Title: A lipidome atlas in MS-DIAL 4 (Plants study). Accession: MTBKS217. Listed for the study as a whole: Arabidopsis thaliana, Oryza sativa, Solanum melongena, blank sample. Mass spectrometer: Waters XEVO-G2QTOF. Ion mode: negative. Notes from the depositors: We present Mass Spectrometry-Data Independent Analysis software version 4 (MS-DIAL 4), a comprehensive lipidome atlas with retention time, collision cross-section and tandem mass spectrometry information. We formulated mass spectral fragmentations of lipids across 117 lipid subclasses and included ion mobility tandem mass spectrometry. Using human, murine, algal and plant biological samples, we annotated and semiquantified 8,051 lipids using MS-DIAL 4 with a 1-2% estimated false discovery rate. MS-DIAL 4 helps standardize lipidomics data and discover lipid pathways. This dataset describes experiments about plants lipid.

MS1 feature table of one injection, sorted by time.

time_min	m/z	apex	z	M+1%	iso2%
0.09	176.842	1.2e3	-	-	-
0.23	146.965	9.4e2	-	-	-
0.24	912.500	4.1e3	1	51	18
0.24	610.150	8.8e2	-	-	-
0.25	341.108	2.4e3	-	-	-
0.25	128.959	1.8e3	-	-	-
0.26	609.148	2.7e3	-	-	-
0.26	471.151	9.0e2	-	-	-
0.26	134.047	6.2e3	1	9	-
0.26	162.939	1.8e3	-	-	-
0.26	387.116	9.0e2	-	-	-
0.28	477.106	2.3e3	1	24	-
0.28	111.008	9.8e2	-	-	-
0.28	145.013	9.6e2	-	-	-
0.28	243.062	9.1e2	-	-	-
0.28	219.015	8.6e2	-	-	-
0.29	173.009	2.2e4	1	6	-
0.29	142.998	8.4e3	1	4	-
0.29	347.027	7.7e3	-	-	-
0.29	112.987	5.3e3	-	-	-
0.29	219.051	2.7e3	-	-	-
0.29	129.019	2.3e3	-	-	-
0.29	393.069	9.8e2	-	-	-
0.32	255.027	2.8e3	1	10	-
0.32	282.045	1.5e3	-	-	-
0.32	236.004	1.3e3	-	-	-
0.32	208.986	1.2e3	-	-	-
0.32	254.016	1.1e3	-	-	-
0.33	226.996	2.5e3	-	-	-
0.33	351.074	4.4e3	-	-	-
0.33	158.976	1.7e3	-	-	-
0.34	100.933	2.8e3	-	-	-
0.34	625.144	1.6e3	1	27	14
0.34	191.058	1.1e3	-	-	-
0.34	144.923	8.2e2	-	-	-
0.35	180.841	8.4e2	-	-	-
0.35	353.088	5.6e3	1	20	-
0.35	191.055	1.0e3	-	-	-
0.36	352.078	1.3e3	-	-	-
0.36	109.039	1.1e3	-	-	-
